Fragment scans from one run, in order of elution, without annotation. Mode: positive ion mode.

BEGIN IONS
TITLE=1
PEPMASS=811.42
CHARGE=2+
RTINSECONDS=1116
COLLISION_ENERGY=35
666.20 18
680.34 66
723.02 21
736.43 26
737.05 100
788.35 16
789.04 12
793.86 13
1165.46 22
1222.58 11
END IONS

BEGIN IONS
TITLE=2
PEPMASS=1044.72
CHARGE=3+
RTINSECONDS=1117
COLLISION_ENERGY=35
989.92 43
1003.74 20
1009.70 70
1012.81 23
1013.49 49
1019.24 100
1023.04 35
1029.07 73
1429.12 40
1483.94 33
END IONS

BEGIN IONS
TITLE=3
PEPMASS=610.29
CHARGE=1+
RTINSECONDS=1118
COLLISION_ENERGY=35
195.15 14
366.21 10
369.26 10
397.19 51
398.21 100
436.19 8
437.15 10
448.13 56
449.18 94
578.23 36
END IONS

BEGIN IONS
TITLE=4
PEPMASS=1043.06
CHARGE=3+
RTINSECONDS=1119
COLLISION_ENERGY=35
983.41 45
989.36 33
1003.52 41
1006.94 31
1009.22 46
1012.67 48
1018.42 100
1028.63 42
1371.02 29
1428.53 33
END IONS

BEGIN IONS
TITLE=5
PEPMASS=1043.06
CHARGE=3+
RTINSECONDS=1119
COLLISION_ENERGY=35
963.93 45
988.84 62
1003.33 36
1008.98 42
1012.27 100
1018.10 69
1022.37 45
1027.56 37
1028.28 71
1483.03 51
END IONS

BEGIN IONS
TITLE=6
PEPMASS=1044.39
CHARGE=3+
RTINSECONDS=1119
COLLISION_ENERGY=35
987.86 52
989.84 78
1012.89 54
1018.67 100
1019.48 79
1023.50 43
1028.66 79
1029.53 45
1452.83 52
1484.04 47
END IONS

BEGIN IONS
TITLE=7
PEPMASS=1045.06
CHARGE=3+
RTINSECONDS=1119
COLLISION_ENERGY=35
984.28 38
987.87 30
990.00 33
1010.23 87
1013.32 34
1014.00 35
1019.42 100
1020.30 32
1023.48 30
1029.29 62
END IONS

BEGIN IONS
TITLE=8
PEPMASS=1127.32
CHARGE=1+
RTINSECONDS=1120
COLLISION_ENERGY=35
608.19 26
896.63 30
997.48 16
1040.53 47
1067.59 26
1068.61 100
1069.48 40
1081.13 17
1099.15 28
1109.67 22
END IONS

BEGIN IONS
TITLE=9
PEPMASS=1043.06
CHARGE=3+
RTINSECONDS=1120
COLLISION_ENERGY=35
964.10 40
983.15 45
989.10 85
1014.71 64
1018.34 73
1018.98 58
1028.52 100
1370.32 63
1445.52 52
1451.67 42
END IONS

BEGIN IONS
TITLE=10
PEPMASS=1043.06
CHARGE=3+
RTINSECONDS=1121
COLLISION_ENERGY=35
988.89 61
995.27 40
1008.70 31
1012.08 41
1018.16 100
1022.26 29
1027.99 77
1427.60 26
1451.11 25
1482.64 63
END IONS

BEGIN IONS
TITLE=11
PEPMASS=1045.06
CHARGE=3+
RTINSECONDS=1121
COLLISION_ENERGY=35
990.31 71
1010.19 45
1013.64 88
1018.80 44
1019.50 94
1029.33 100
1372.30 36
1429.66 44
1453.74 43
1484.73 44
END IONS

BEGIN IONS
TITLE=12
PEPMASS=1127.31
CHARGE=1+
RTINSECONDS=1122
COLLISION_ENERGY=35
707.83 33
848.51 8
893.56 9
960.33 15
1053.49 6
1068.67 100
1069.57 32
1084.32 25
1108.77 19
1109.75 21
END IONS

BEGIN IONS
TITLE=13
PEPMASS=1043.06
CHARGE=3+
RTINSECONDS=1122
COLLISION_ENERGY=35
983.21 31
989.17 27
1009.17 31
1012.74 38
1018.34 100
1019.31 30
1024.35 36
1028.50 53
1452.18 26
1483.31 27
END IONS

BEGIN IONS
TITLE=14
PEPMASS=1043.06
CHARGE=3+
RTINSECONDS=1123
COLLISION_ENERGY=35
986.69 19
988.98 17
995.37 24
999.50 18
1003.13 25
1008.86 26
1012.17 54
1018.16 100
1022.24 23
1028.12 43
END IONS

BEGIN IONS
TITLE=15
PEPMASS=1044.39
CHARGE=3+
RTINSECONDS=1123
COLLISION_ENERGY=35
987.23 31
989.84 61
1013.08 36
1013.79 31
1018.98 100
1022.98 38
1028.80 86
1029.50 35
1428.95 30
1483.80 40
END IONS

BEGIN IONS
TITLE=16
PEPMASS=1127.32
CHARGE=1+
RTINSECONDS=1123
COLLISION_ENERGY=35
925.12 8
927.66 14
981.85 15
997.69 5
1026.24 13
1068.64 100
1069.44 10
1098.79 15
1108.57 25
1109.36 19
END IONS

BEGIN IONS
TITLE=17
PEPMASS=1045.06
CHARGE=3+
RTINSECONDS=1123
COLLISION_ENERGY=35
987.92 29
990.27 70
1006.87 23
1010.26 50
1013.56 65
1019.51 100
1026.47 22
1029.35 79
1429.25 41
1484.75 38
END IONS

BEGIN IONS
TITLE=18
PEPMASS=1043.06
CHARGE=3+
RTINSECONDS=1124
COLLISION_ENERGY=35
986.83 35
989.25 64
1009.52 47
1012.68 46
1018.15 34
1018.82 78
1022.61 52
1028.36 100
1428.28 60
1483.37 51
END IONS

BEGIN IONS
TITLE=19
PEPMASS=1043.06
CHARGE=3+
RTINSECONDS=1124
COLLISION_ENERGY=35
963.97 23
988.92 58
1009.09 37
1012.17 72
1018.25 100
1022.13 35
1025.81 32
1027.91 41
1369.75 23
1427.86 22
END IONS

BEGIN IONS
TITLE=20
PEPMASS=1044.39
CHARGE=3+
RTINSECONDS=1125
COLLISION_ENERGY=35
964.59 24
989.65 66
998.05 24
1009.77 55
1012.90 73
1019.11 100
1028.80 80
1429.15 27
1446.70 27
1483.69 30
END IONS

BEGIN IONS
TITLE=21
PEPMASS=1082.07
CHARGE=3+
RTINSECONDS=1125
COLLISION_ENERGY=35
1018.59 81
1025.41 48
1027.68 100
1031.62 64
1053.35 49
1056.82 32
1058.14 39
1066.65 79
1485.32 31
1540.65 36
END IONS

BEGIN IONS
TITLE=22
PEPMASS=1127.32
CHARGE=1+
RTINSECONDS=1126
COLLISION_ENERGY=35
977.68 8
998.03 11
1064.60 5
1066.84 7
1068.39 100
1069.29 7
1080.73 9
1105.55 6
1108.73 22
1109.49 6
END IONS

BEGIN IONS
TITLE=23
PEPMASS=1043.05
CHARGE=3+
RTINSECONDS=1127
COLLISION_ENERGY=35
986.77 31
989.21 45
1003.46 30
1009.51 55
1012.55 49
1018.80 100
1022.55 53
1028.49 69
1371.01 35
1483.54 31
END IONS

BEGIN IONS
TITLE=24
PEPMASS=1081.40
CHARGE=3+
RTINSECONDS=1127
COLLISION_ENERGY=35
1013.05 51
1018.45 86
1019.15 45
1025.80 45
1027.69 100
1037.50 50
1056.89 50
1066.35 45
1067.03 87
1540.69 39
END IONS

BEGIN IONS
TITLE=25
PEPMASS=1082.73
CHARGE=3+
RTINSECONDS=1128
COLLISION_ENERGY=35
1009.78 45
1013.33 49
1019.16 57
1022.00 43
1026.17 43
1027.87 91
1028.84 45
1032.23 38
1038.04 53
1066.98 100
END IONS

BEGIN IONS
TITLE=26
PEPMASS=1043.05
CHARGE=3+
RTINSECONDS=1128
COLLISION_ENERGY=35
989.08 36
997.24 30
1008.84 42
1012.56 62
1018.26 100
1022.05 45
1027.63 30
1028.27 64
1480.30 31
1482.99 29
END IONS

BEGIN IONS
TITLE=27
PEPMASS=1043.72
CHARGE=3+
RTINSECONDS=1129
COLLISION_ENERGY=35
989.43 55
1006.39 28
1008.67 19
1009.39 38
1012.76 60
1018.47 100
1022.55 25
1028.40 58
1428.16 28
1483.31 37
END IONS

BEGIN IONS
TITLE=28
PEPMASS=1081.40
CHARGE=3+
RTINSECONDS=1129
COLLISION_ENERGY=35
1006.69 34
1012.86 53
1018.52 100
1021.86 60
1025.35 58
1027.46 96
1037.64 41
1067.06 58
1428.35 47
1485.87 34
END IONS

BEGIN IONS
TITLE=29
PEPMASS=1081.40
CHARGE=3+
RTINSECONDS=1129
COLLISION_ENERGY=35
1012.25 28
1018.06 100
1021.53 42
1027.10 39
1037.14 60
1043.26 49
1056.14 27
1066.16 40
1485.28 33
1539.87 29
END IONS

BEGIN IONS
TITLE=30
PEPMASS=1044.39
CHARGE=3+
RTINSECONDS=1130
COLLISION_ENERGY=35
989.77 49
1001.34 23
1009.62 48
1012.54 24
1013.23 47
1018.93 100
1025.82 29
1029.02 49
1428.68 24
1483.81 40
END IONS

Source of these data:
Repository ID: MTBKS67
